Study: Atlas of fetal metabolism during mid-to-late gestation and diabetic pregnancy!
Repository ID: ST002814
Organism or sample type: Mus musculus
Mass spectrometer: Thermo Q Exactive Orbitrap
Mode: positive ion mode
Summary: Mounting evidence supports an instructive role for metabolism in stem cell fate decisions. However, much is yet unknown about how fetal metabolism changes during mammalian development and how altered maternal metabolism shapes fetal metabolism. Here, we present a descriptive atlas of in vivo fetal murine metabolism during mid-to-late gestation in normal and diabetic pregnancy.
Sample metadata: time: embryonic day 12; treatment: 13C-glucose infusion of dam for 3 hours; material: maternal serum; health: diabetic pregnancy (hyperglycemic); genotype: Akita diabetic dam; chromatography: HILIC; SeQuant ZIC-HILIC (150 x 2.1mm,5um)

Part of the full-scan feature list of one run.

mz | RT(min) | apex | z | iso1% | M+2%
173.0164 | 15.24 | 1.8e4 | - | - | -
162.0701 | 15.24 | 1.2e4 | - | - | -
240.0470 | 15.24 | 1.1e4 | - | - | -
390.8754 | 15.24 | 7.2e3 | - | - | -
180.0022 | 15.24 | 6.0e3 | - | - | -
288.1945 | 15.24 | 4.0e3 | - | - | -
193.0942 | 15.30 | 8.6e4 | 1 | 9 | -
297.9589 | 15.30 | 4.9e4 | - | - | -
209.0681 | 15.30 | 4.6e4 | - | - | -
352.9195 | 15.30 | 7.6e3 | - | - | -
434.8654 | 15.30 | 7.6e3 | - | - | -
195.9766 | 15.30 | 5.8e3 | - | - | -
496.8680 | 15.30 | 5.5e3 | - | - | -
299.9556 | 15.30 | 5.0e3 | - | - | -
264.1583 | 15.30 | 4.6e3 | - | - | -
204.1167 | 15.30 | 4.1e3 | - | - | -
273.9590 | 15.36 | 6.6e4 | - | - | -
212.1294 | 15.36 | 3.8e4 | - | - | -
216.0472 | 15.36 | 1.1e4 | - | - | -
450.0085 | 15.36 | 6.7e3 | - | - | -
102.0130 | 15.36 | 6.6e3 | - | - | -
156.0022 | 15.36 | 5.7e3 | - | - | -
275.9556 | 15.36 | 5.1e3 | - | - | -
188.0912 | 15.36 | 4.4e3 | - | - | -
144.1379 | 15.42 | 6.5e3 | - | - | -
158.1647 | 15.42 | 5.6e3 | - | - | -
207.1236 | 15.42 | 5.0e3 | - | - | -
376.8893 | 15.42 | 4.9e3 | - | - | -
160.0599 | 15.42 | 4.7e3 | - | - | -
166.0970 | 15.42 | 4.4e3 | - | - | -
315.1480 | 15.42 | 3.9e3 | - | - | -
250.0499 | 15.48 | 8.9e4 | - | - | -
274.9428 | 15.48 | 2.2e4 | - | - | -
438.8386 | 15.48 | 1.7e4 | - | - | -
536.8606 | 15.48 | 1.3e4 | - | - | -
208.0883 | 15.48 | 8.3e3 | - | - | -
538.8373 | 15.48 | 8.2e3 | - | - | -
235.9768 | 15.48 | 6.4e3 | - | - | -
376.9361 | 15.48 | 5.4e3 | - | - | -
445.1627 | 15.48 | 4.8e3 | - | - | -
